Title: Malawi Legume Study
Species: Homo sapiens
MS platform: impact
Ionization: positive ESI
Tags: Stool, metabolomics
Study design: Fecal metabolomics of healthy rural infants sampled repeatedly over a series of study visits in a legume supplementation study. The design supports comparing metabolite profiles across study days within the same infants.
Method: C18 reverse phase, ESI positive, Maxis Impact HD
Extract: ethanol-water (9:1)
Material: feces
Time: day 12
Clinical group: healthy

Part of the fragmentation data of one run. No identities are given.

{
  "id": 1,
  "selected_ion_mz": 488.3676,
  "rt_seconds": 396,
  "peaks": [[96.923, 1038], [115.078, 881], [207.054, 660], [227.023, 723], [289.142, 818], [300.181, 818], [313.278, 2423], [337.103, 1163], [392.661, 755], [403.192, 755], [450.187, 1196], [468.797, 723], [480.478, 692], [488.363, 9999]]
}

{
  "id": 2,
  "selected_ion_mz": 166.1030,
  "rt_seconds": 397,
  "peaks": [[124.061, 1447], [124.087, 9999], [125.987, 681], [143.994, 681], [147.089, 681]]
}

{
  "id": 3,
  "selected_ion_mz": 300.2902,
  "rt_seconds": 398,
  "peaks": [[85.066, 853], [96.087, 735], [115.076, 1059], [118.089, 853], [139.008, 941], [151.152, 882], [182.983, 853], [273.155, 706], [276.879, 735], [283.264, 1736], [285.100, 882], [298.279, 912], [298.346, 765], [300.293, 9999]]
}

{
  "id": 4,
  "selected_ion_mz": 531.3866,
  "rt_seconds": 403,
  "peaks": [[108.049, 221], [164.005, 195], [182.022, 248], [327.976, 186], [339.308, 204], [343.198, 195], [400.998, 221], [425.077, 248], [441.842, 265], [473.274, 239], [489.867, 195], [525.664, 204], [528.429, 301], [531.387, 9999]]
}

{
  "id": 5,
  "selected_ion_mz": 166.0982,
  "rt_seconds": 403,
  "peaks": [[83.057, 713], [84.959, 1715], [103.067, 557], [107.053, 1158], [120.079, 468], [122.060, 668], [124.088, 5302], [125.071, 356], [125.986, 468], [166.100, 9999]]
}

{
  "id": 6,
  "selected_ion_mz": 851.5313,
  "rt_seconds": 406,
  "peaks": [[87.042, 573], [146.987, 658], [165.994, 616], [166.058, 573], [219.869, 573], [319.846, 679], [377.272, 1485], [417.288, 594], [453.211, 637], [546.273, 658], [747.495, 1444], [805.539, 1380], [847.593, 1104], [851.538, 9999]]
}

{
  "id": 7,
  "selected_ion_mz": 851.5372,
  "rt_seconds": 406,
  "peaks": [[87.043, 735], [118.094, 537], [179.018, 497], [184.075, 974], [191.020, 477], [239.048, 457], [377.270, 954], [421.081, 477], [425.950, 457], [434.766, 457], [508.862, 497], [735.461, 517], [759.520, 517], [851.538, 9999]]
}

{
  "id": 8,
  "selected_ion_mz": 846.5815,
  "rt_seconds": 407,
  "peaks": [[87.041, 8167], [104.101, 5307], [134.917, 7755], [263.037, 5918], [280.301, 6533], [282.988, 6533], [283.020, 5918], [377.254, 9999], [377.287, 5714], [512.282, 5714], [667.395, 5511], [754.341, 5511], [806.525, 7144], [844.508, 8167]]
}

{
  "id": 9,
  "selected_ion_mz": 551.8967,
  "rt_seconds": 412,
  "peaks": [[117.090, 7436], [119.087, 6410], [137.136, 7948], [156.061, 6923], [186.139, 8202], [215.144, 8715], [314.206, 6664], [335.185, 6664], [393.288, 6410], [411.127, 9999], [462.189, 6664], [465.228, 8715], [514.251, 7948], [549.311, 9228]]
}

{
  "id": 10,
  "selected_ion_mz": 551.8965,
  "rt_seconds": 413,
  "peaks": [[87.046, 9999], [147.116, 4726], [155.014, 5820], [175.135, 7270], [184.074, 5092], [190.033, 6728], [207.088, 5820], [215.141, 4909], [244.165, 6181], [378.405, 5454], [389.251, 5634], [488.859, 6000], [514.475, 7089], [514.982, 5092]]
}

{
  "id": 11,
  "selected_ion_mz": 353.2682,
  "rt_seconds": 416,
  "peaks": [[77.003, 438], [120.081, 590], [123.083, 571], [124.999, 609], [130.069, 514], [131.090, 781], [184.073, 648], [228.984, 419], [303.185, 457], [331.301, 1543], [332.300, 743], [351.151, 819], [351.273, 438], [353.268, 9999]]
}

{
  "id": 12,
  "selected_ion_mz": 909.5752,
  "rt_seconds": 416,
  "peaks": [[146.088, 763], [179.078, 790], [203.128, 735], [216.927, 845], [231.054, 954], [252.081, 709], [317.063, 1063], [433.829, 872], [499.885, 790], [695.097, 899], [861.126, 981], [905.530, 735], [906.651, 709], [909.574, 9999]]
}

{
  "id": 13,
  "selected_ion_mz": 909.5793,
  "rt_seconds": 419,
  "peaks": [[87.045, 1589], [90.056, 706], [146.086, 684], [183.071, 618], [226.951, 751], [317.074, 883], [465.250, 684], [511.937, 640], [843.762, 751], [863.566, 1611], [864.570, 839], [905.627, 1148], [906.603, 751], [909.581, 9999]]
}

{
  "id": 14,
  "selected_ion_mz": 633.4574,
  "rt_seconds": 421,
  "peaks": [[166.083, 529], [193.062, 696], [264.937, 835], [294.945, 501], [313.270, 752], [357.205, 752], [362.927, 613], [373.211, 557], [413.063, 585], [415.234, 529], [432.251, 891], [527.307, 752], [631.416, 557], [633.455, 9999]]
}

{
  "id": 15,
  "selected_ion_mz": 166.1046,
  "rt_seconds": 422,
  "peaks": [[81.039, 1030], [85.043, 2121], [124.087, 9999], [125.082, 5090], [148.080, 1334], [149.061, 1940]]
}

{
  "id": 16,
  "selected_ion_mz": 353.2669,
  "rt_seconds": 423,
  "peaks": [[90.055, 406], [103.055, 199], [166.056, 207], [184.076, 372], [223.094, 251], [230.143, 320], [264.271, 363], [275.275, 233], [295.111, 233], [308.895, 216], [335.305, 285], [338.344, 311], [351.181, 320], [353.266, 9999]]
}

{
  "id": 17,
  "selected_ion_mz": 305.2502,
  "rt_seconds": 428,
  "peaks": [[81.068, 2317], [94.075, 952], [95.084, 2348], [97.103, 1269], [107.087, 1333], [132.104, 984], [163.109, 984], [194.041, 889], [208.145, 889], [216.907, 889], [221.152, 1872], [265.059, 1396], [287.233, 2126], [305.252, 9999]]
}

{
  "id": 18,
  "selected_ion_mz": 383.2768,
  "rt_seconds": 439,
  "peaks": [[113.060, 712], [123.043, 1288], [139.071, 746], [166.096, 746], [217.997, 610], [245.003, 949], [251.228, 779], [265.153, 1084], [305.170, 712], [323.313, 814], [338.332, 678], [381.134, 644], [381.185, 576], [383.278, 9999]]
}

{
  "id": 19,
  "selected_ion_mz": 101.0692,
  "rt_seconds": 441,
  "peaks": [[83.061, 601], [101.070, 9999]]
}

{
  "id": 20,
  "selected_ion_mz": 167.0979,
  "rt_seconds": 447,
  "peaks": [[83.053, 774], [108.080, 833], [123.095, 1220], [124.061, 714], [124.087, 9999], [125.087, 2619], [133.052, 923], [138.093, 774], [151.010, 595], [152.004, 952], [162.009, 476], [167.101, 2173]]
}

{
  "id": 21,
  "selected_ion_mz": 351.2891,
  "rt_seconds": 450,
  "peaks": [[97.123, 680], [127.098, 445], [128.051, 602], [141.052, 759], [159.119, 890], [161.047, 680], [181.084, 707], [184.896, 733], [233.036, 1047], [265.274, 471], [289.140, 576], [291.117, 602], [349.374, 550], [351.291, 9999]]
}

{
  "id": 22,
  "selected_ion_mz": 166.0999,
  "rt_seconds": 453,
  "peaks": [[84.026, 377], [84.046, 415], [84.086, 434], [84.962, 302], [107.063, 415], [120.081, 528], [124.055, 340], [124.086, 9262], [125.079, 1528], [148.084, 792], [150.068, 340], [166.099, 9999]]
}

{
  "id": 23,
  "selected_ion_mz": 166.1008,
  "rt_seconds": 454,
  "peaks": [[81.040, 616], [83.062, 640], [84.078, 566], [85.043, 739], [85.078, 788], [124.086, 7314], [125.068, 1650], [125.094, 566], [138.098, 739], [148.110, 887], [149.089, 591], [150.094, 542], [166.098, 9999]]
}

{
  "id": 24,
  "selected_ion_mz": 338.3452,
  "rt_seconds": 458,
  "peaks": [[77.010, 7358], [81.026, 5850], [124.082, 4153], [126.134, 3773], [139.073, 5473], [184.892, 4905], [230.138, 3961], [256.273, 5094], [295.194, 6038], [303.864, 5285], [321.224, 5473], [321.304, 4529], [336.206, 9999], [338.349, 8870]]
}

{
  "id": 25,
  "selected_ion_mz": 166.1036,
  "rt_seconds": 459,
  "peaks": [[107.060, 296], [109.098, 426], [120.079, 537], [123.065, 463], [124.088, 9999], [125.076, 315], [125.094, 352], [147.924, 352], [148.048, 463], [148.090, 1019], [149.067, 500]]
}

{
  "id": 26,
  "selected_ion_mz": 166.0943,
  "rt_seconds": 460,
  "peaks": [[107.058, 1022], [124.088, 9999], [125.071, 401], [125.086, 347], [126.096, 474], [126.971, 529], [148.094, 383]]
}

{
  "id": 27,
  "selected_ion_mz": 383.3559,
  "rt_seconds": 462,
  "peaks": [[109.101, 9999], [110.105, 1186], [137.098, 847], [166.134, 1299], [203.134, 1610], [238.963, 961], [296.301, 763], [337.221, 763], [338.343, 2824], [365.350, 1666], [381.030, 706], [381.208, 706], [381.284, 1017], [381.335, 763]]
}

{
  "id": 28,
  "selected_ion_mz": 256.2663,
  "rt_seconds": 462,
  "peaks": [[83.087, 1183], [84.083, 591], [85.100, 676], [90.980, 563], [104.013, 451], [145.125, 732], [190.023, 732], [193.003, 563], [219.142, 929], [256.269, 9999]]
}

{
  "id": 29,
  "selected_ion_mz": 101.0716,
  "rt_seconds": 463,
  "peaks": [[83.084, 1399], [101.071, 9999]]
}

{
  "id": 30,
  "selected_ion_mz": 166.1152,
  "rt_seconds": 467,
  "peaks": [[83.060, 422], [96.056, 385], [107.059, 770], [122.092, 367], [123.081, 532], [124.087, 9999], [125.090, 1908], [148.088, 1119], [150.065, 477]]
}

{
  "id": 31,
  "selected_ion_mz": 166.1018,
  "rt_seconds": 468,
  "peaks": [[80.946, 235], [83.062, 397], [107.060, 265], [111.069, 397], [123.052, 412], [124.089, 9999], [125.075, 662], [125.090, 779], [147.073, 441], [147.103, 265], [148.086, 868], [166.098, 7265]]
}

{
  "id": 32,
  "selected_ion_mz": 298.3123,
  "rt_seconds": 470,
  "peaks": [[88.076, 732], [164.006, 732], [183.133, 648], [193.086, 563], [207.961, 507], [225.113, 591], [228.960, 1183], [243.209, 648], [252.892, 845], [256.273, 958], [274.965, 563], [280.266, 1042], [296.153, 676], [298.315, 9999]]
}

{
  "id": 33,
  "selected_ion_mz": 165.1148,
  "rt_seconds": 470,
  "peaks": [[81.040, 1261], [84.040, 674], [124.087, 9999], [125.088, 879], [148.084, 645], [149.089, 909]]
}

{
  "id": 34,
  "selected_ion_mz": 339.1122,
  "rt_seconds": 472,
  "peaks": [[121.094, 448], [137.059, 660], [149.057, 424], [168.041, 401], [169.039, 472], [192.942, 755], [210.079, 543], [211.094, 472], [268.046, 424], [270.978, 472], [278.145, 401], [282.938, 849], [337.042, 424], [337.108, 9999]]
}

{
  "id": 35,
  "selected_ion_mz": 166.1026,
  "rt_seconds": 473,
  "peaks": [[83.061, 437], [124.088, 7856], [124.122, 394], [125.073, 918], [126.067, 539], [163.932, 277], [166.100, 9999]]
}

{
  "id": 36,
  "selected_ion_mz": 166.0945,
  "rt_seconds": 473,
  "peaks": [[107.061, 373], [120.084, 308], [121.092, 356], [124.068, 389], [124.089, 9999], [125.091, 907], [148.092, 697], [151.011, 340], [151.027, 567]]
}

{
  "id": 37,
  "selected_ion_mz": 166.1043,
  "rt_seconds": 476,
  "peaks": [[83.054, 321], [84.045, 594], [107.088, 289], [120.085, 305], [121.086, 369], [124.065, 1027], [124.088, 9999], [125.087, 1300], [126.090, 369], [148.089, 642], [149.073, 514], [166.100, 7431]]
}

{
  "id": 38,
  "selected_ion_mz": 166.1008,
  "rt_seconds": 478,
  "peaks": [[83.060, 198], [84.044, 229], [88.025, 209], [120.086, 281], [124.087, 4128], [125.073, 521], [125.089, 761], [126.100, 198], [148.089, 1167], [149.068, 177], [150.069, 386], [166.100, 9999]]
}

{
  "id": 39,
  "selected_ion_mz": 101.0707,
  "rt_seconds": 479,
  "peaks": [[83.384, 365], [101.072, 9999]]
}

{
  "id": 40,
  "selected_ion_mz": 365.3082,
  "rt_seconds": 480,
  "peaks": [[90.976, 2828], [123.044, 1414], [124.049, 2251], [158.926, 1309], [184.895, 1518], [218.123, 1414], [220.964, 1466], [227.957, 1257], [235.957, 2356], [244.961, 1362], [249.118, 1257], [294.954, 1414], [363.163, 1466], [365.307, 9999]]
}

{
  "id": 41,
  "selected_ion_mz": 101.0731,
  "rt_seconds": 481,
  "peaks": [[83.087, 395], [84.091, 1203], [101.071, 9999]]
}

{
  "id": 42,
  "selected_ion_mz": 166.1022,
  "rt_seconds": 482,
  "peaks": [[84.062, 265], [107.059, 241], [123.094, 277], [124.089, 7446], [125.084, 867], [148.085, 289], [149.073, 470], [151.015, 470], [166.100, 9999]]
}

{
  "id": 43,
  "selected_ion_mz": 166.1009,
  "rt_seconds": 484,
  "peaks": [[81.043, 382], [84.043, 342], [85.042, 366], [102.057, 199], [109.031, 183], [120.086, 175], [121.064, 215], [123.980, 223], [124.088, 5917], [124.113, 327], [125.071, 812], [148.088, 390], [151.016, 390], [166.100, 9999]]
}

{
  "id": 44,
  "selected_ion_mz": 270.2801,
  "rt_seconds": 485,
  "peaks": [[86.062, 300], [135.003, 600], [167.180, 237], [190.116, 287], [197.147, 312], [223.128, 250], [227.032, 413], [227.119, 375], [228.229, 262], [230.144, 1450], [230.221, 325], [231.132, 287], [251.035, 463], [270.283, 9999]]
}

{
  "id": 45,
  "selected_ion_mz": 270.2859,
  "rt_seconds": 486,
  "peaks": [[97.104, 329], [132.988, 202], [149.072, 266], [178.116, 266], [201.140, 342], [230.146, 1189], [231.126, 557], [242.131, 316], [247.979, 266], [254.254, 392], [270.282, 9999]]
}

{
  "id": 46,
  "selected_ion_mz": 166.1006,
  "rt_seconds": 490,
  "peaks": [[76.991, 516], [107.064, 534], [108.006, 338], [123.096, 445], [124.058, 338], [124.088, 9999], [125.076, 498], [125.958, 392], [148.105, 783], [149.071, 427], [166.099, 9359]]
}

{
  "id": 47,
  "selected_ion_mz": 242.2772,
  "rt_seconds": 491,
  "peaks": [[85.099, 7219], [99.124, 9999], [179.149, 5275], [200.132, 5000], [220.981, 5275], [225.092, 4443], [226.181, 7776], [227.124, 5275]]
}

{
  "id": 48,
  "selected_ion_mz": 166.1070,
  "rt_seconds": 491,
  "peaks": [[81.042, 448], [82.946, 448], [83.057, 480], [84.045, 1088], [107.063, 544], [120.088, 464], [124.088, 9999], [125.073, 768], [126.073, 448], [148.084, 1200], [149.087, 384], [151.087, 304]]
}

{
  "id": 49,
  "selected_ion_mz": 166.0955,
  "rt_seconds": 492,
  "peaks": [[84.045, 156], [86.062, 163], [107.061, 333], [108.043, 170], [109.073, 198], [124.088, 6074], [125.055, 177], [125.077, 977], [126.087, 170], [145.025, 170], [148.095, 227], [149.095, 184], [150.109, 177], [166.099, 9999]]
}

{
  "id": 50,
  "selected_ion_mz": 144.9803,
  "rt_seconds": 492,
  "peaks": [[85.039, 641], [87.021, 991], [102.068, 641], [103.957, 904], [121.966, 9999], [122.977, 845], [127.975, 554], [131.957, 699], [144.984, 2624]]
}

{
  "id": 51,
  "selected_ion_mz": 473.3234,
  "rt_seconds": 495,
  "peaks": [[115.962, 936], [164.883, 829], [249.070, 4626], [250.078, 962], [305.132, 3154], [306.135, 936], [361.123, 856], [361.197, 9999], [362.201, 3288], [417.264, 4065], [418.260, 2807], [471.296, 1844], [471.337, 4065], [473.319, 7167]]
}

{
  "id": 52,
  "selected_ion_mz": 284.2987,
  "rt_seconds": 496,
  "peaks": [[80.954, 814], [82.068, 788], [84.081, 585], [105.073, 662], [163.148, 1221], [181.163, 865], [216.928, 636], [242.124, 534], [260.871, 534], [267.273, 458], [280.915, 585], [282.005, 407], [284.300, 9999]]
}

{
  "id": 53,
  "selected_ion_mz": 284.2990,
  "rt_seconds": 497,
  "peaks": [[80.950, 369], [85.101, 369], [97.108, 303], [98.095, 303], [126.065, 369], [182.883, 303], [192.182, 329], [216.925, 342], [226.116, 395], [234.071, 435], [261.902, 316], [262.898, 316], [280.907, 382], [284.297, 9999]]
}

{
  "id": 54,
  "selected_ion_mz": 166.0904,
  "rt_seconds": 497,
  "peaks": [[83.063, 503], [86.050, 373], [121.083, 324], [123.080, 357], [124.066, 324], [124.089, 9999], [125.084, 2270], [134.069, 341], [138.095, 389], [139.110, 454], [148.085, 373], [149.084, 503]]
}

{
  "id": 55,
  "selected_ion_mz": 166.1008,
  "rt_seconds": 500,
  "peaks": [[81.043, 330], [82.026, 311], [83.060, 262], [84.044, 272], [95.060, 359], [107.063, 874], [120.082, 291], [124.063, 272], [124.087, 6298], [125.088, 1009], [126.086, 388], [148.093, 466], [150.067, 223], [166.099, 9999]]
}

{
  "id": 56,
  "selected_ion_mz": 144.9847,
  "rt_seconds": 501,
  "peaks": [[85.024, 743], [87.041, 658], [87.105, 467], [104.024, 467], [104.045, 679], [121.968, 9999], [123.971, 1232], [131.968, 1380], [144.983, 1889]]
}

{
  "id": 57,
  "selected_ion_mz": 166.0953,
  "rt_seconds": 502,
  "peaks": [[79.055, 387], [81.070, 278], [84.044, 303], [84.064, 327], [107.062, 387], [108.066, 569], [124.042, 266], [124.089, 9999], [125.084, 763], [126.105, 254], [148.090, 1041], [149.064, 387], [150.052, 339], [151.008, 327]]
}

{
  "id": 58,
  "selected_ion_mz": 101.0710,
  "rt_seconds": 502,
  "peaks": [[83.086, 1005], [101.072, 9999]]
}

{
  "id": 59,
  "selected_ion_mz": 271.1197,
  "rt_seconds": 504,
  "peaks": [[135.007, 2252], [139.059, 1892], [141.129, 2072], [164.060, 2882], [184.893, 2612], [189.111, 1712], [211.038, 1982], [212.034, 2343], [230.145, 9999], [231.149, 1621], [255.157, 1621], [271.116, 1892]]
}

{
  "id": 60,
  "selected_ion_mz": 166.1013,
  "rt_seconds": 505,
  "peaks": [[81.045, 170], [82.023, 170], [82.066, 132], [83.061, 170], [84.047, 164], [107.061, 365], [123.065, 239], [124.088, 6401], [125.074, 585], [138.106, 189], [147.092, 157], [148.090, 516], [166.100, 9999]]
}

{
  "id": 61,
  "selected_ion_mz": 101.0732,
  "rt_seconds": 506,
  "peaks": [[88.022, 402], [101.072, 9999]]
}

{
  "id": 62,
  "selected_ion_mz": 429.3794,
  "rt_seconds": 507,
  "peaks": [[90.976, 1394], [95.083, 986], [123.083, 918], [158.904, 1122], [158.966, 2347], [184.886, 2007], [226.957, 2822], [284.808, 680], [310.288, 816], [380.921, 884], [427.209, 986], [427.234, 986], [427.309, 6938], [429.378, 9999]]
}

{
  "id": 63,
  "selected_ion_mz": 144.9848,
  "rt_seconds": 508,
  "peaks": [[85.041, 2174], [86.097, 368], [87.015, 334], [104.051, 368], [117.980, 619], [119.062, 334], [121.968, 9999], [122.968, 1020], [131.959, 1555], [144.984, 1990]]
}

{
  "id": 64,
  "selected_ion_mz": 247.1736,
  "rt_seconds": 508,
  "peaks": [[100.041, 461], [107.060, 322], [117.960, 308], [124.088, 9999], [125.089, 1525], [125.977, 503], [145.932, 559], [148.090, 1538], [160.101, 392], [165.117, 573], [166.095, 294], [189.124, 252], [206.145, 545], [219.108, 336]]
}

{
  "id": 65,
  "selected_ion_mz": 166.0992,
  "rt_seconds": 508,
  "peaks": [[83.060, 621], [84.046, 414], [123.096, 529], [124.089, 9999], [125.075, 690], [139.062, 368], [148.043, 253], [149.068, 242], [166.100, 6293]]
}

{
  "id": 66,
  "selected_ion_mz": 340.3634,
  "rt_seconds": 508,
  "peaks": [[117.093, 762], [184.895, 952], [206.093, 508], [207.023, 635], [236.083, 762], [276.179, 889], [299.133, 508], [325.280, 889], [340.362, 9999]]
}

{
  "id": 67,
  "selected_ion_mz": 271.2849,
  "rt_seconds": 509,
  "peaks": [[86.916, 5000], [109.067, 4374], [148.092, 2875], [179.105, 3500], [189.118, 2750], [190.899, 3249], [205.021, 3875], [210.124, 3249], [213.152, 3999], [230.083, 3500], [230.140, 9999], [231.148, 3624], [240.203, 3875], [271.283, 8872]]
}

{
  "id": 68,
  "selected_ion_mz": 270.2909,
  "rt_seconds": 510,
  "peaks": [[87.975, 3653], [97.107, 6153], [135.001, 3846], [136.091, 5386], [146.082, 4039], [148.090, 7113], [152.005, 4039], [159.079, 3846], [163.848, 5576], [195.203, 4039], [215.048, 4616], [227.126, 7886], [230.143, 9999], [268.161, 4423]]
}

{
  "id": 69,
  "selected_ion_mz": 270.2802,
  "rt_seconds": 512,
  "peaks": [[123.090, 433], [124.088, 495], [132.986, 515], [141.087, 495], [146.111, 577], [148.083, 701], [160.101, 412], [189.114, 557], [194.071, 639], [228.093, 453], [228.124, 412], [229.143, 495], [230.140, 2309], [270.280, 9999]]
}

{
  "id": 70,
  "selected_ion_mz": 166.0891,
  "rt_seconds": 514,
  "peaks": [[81.043, 266], [84.042, 564], [84.063, 266], [96.088, 224], [107.060, 426], [108.060, 256], [120.075, 288], [123.085, 298], [124.052, 277], [124.087, 9999], [125.081, 1054], [126.090, 426], [127.080, 298], [148.083, 809]]
}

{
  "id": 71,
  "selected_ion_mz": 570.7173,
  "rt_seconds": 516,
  "peaks": [[129.093, 675], [141.124, 675], [175.132, 928], [186.120, 1561], [233.027, 1160], [282.280, 949], [314.298, 801], [362.095, 696], [453.938, 780], [549.625, 1117], [568.430, 738], [568.561, 1139], [568.865, 696], [570.717, 9999]]
}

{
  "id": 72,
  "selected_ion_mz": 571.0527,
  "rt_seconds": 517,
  "peaks": [[81.029, 1248], [81.070, 515], [139.071, 484], [175.136, 561], [182.897, 484], [184.889, 827], [215.147, 1778], [233.180, 640], [244.163, 484], [568.361, 936], [568.571, 2184], [569.328, 608], [569.440, 468], [571.055, 9999]]
}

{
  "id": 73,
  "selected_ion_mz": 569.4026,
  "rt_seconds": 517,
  "peaks": [[80.947, 3305], [117.091, 9999], [158.963, 3708], [173.991, 2822], [184.894, 3466], [186.125, 6049], [226.947, 4516], [259.845, 3466], [273.192, 3708], [360.748, 2741], [430.894, 3628], [464.691, 3872], [528.589, 2903], [567.276, 3466]]
}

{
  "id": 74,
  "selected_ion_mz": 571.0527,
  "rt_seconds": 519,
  "peaks": [[81.030, 846], [117.094, 1446], [175.135, 1339], [204.017, 615], [215.143, 784], [216.115, 569], [291.224, 569], [300.293, 1400], [332.250, 677], [391.905, 585], [567.860, 569], [568.974, 554], [569.251, 554], [571.055, 9999]]
}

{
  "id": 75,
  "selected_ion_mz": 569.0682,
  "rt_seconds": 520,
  "peaks": [[81.028, 3501], [117.091, 9999], [176.141, 1727], [215.150, 2590], [226.951, 4091], [233.180, 1727], [244.167, 3044], [267.180, 2181], [282.282, 2181], [297.186, 2136], [302.221, 2181], [362.925, 2046], [438.272, 1999], [447.287, 2136]]
}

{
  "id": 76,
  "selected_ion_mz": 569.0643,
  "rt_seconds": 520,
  "peaks": [[81.030, 3271], [117.092, 8710], [175.139, 2396], [184.886, 2766], [186.125, 9999], [215.144, 2027], [226.954, 2995], [230.994, 1936], [233.178, 5346], [273.183, 1981], [282.282, 2304], [291.218, 3042], [362.926, 2949], [430.924, 4148]]
}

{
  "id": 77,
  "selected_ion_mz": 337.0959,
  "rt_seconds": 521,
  "peaks": [[109.095, 4491], [169.029, 9999], [184.891, 5921], [185.075, 4900], [190.904, 4900], [233.106, 3469], [236.102, 5512], [241.123, 3676], [254.170, 3267], [261.143, 3879], [268.962, 4081], [277.151, 5715], [278.148, 8775]]
}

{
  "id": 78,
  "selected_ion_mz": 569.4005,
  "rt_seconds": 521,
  "peaks": [[81.031, 9999], [117.091, 4326], [175.133, 2932], [184.892, 1971], [186.125, 2739], [233.175, 3798], [267.173, 3174], [294.944, 1875], [325.228, 1971], [331.217, 2115], [336.939, 1971], [496.330, 1971], [545.853, 1875], [553.436, 2307]]
}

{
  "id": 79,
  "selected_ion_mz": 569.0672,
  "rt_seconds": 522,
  "peaks": [[81.028, 4711], [117.092, 6440], [184.890, 4135], [186.126, 5385], [226.953, 5190], [244.164, 3462], [247.829, 9999], [291.217, 5190], [342.225, 3942], [430.904, 4038], [449.309, 3462], [563.400, 4326], [567.370, 4231], [569.059, 4231]]
}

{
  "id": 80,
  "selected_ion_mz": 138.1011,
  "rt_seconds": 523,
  "peaks": [[83.059, 593], [96.067, 554], [98.057, 420], [109.074, 535], [118.031, 440], [138.101, 9999]]
}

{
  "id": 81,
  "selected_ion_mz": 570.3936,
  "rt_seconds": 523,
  "peaks": [[90.976, 8369], [99.079, 6734], [157.102, 9795], [157.133, 7956], [169.039, 6327], [184.890, 9999], [224.132, 7549], [226.949, 6734], [267.238, 6530], [300.161, 7345], [323.928, 7956], [352.802, 6530], [438.294, 6327], [568.479, 7956]]
}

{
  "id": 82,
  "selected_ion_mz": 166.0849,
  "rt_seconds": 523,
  "peaks": [[80.947, 221], [84.049, 617], [107.055, 338], [120.087, 244], [122.098, 244], [124.058, 419], [124.087, 9999], [125.079, 814], [148.086, 966], [149.072, 279]]
}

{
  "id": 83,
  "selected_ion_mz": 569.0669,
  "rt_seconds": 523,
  "peaks": [[81.017, 5331], [81.031, 6000], [99.048, 4799], [117.089, 5331], [158.960, 4799], [185.118, 4267], [273.184, 7465], [282.280, 7997], [300.294, 4399], [302.198, 4399], [302.847, 4399], [310.308, 4399], [372.228, 4934], [565.567, 9999]]
}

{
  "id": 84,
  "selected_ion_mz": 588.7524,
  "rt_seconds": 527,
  "peaks": [[81.031, 4957], [117.091, 5639], [157.104, 5300], [186.123, 9999], [215.147, 6750], [235.162, 6495], [244.172, 4017], [267.847, 3419], [273.176, 4101], [317.107, 3504], [320.863, 3932], [325.224, 5385], [331.731, 4101], [494.897, 4017]]
}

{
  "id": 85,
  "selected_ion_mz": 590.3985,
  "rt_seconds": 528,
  "peaks": [[81.030, 959], [117.089, 847], [175.137, 1244], [216.935, 596], [228.820, 648], [244.156, 544], [247.830, 518], [273.189, 726], [302.704, 665], [310.315, 588], [587.434, 657], [587.554, 5444], [588.555, 4399], [590.403, 9999]]
}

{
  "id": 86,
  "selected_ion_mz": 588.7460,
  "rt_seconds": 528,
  "peaks": [[81.031, 7226], [99.079, 3649], [117.089, 9999], [175.134, 4452], [184.891, 3430], [186.126, 5474], [215.140, 6348], [233.173, 4380], [244.149, 4815], [273.191, 4670], [291.224, 2991], [494.890, 3649], [575.896, 2846], [585.740, 3649]]
}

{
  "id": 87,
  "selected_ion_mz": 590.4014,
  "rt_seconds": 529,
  "peaks": [[81.030, 1568], [117.091, 1724], [175.134, 1492], [184.890, 456], [186.126, 1124], [215.143, 518], [247.835, 780], [273.189, 468], [287.202, 381], [389.244, 462], [587.479, 387], [587.552, 6737], [588.553, 4472], [590.403, 9999]]
}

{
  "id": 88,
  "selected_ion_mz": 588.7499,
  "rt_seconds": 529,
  "peaks": [[81.030, 6253], [101.096, 3016], [117.089, 9854], [175.129, 3161], [186.126, 9999], [203.135, 3897], [213.120, 3825], [233.183, 5221], [244.166, 6253], [265.936, 2942], [267.179, 4412], [273.188, 5808], [313.206, 3234], [371.244, 5735]]
}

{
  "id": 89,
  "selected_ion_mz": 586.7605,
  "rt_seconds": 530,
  "peaks": [[81.032, 8080], [115.077, 6620], [186.126, 9999], [215.146, 9931], [233.178, 5761], [244.172, 3310], [247.834, 5693], [248.167, 3178], [273.191, 3444], [286.854, 4106], [291.219, 3974], [313.196, 3178], [409.266, 4106], [563.386, 4636]]
}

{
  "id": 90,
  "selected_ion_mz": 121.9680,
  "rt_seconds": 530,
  "peaks": [[83.058, 2268], [94.047, 2577], [121.967, 9999]]
}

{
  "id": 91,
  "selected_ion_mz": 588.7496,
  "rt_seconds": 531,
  "peaks": [[81.028, 7533], [117.091, 9999], [175.132, 7037], [184.889, 4259], [186.125, 7161], [215.145, 6607], [228.818, 5616], [233.173, 8147], [244.167, 9321], [247.831, 5433], [248.171, 3950], [273.187, 5309], [331.206, 3704], [545.372, 3519]]
}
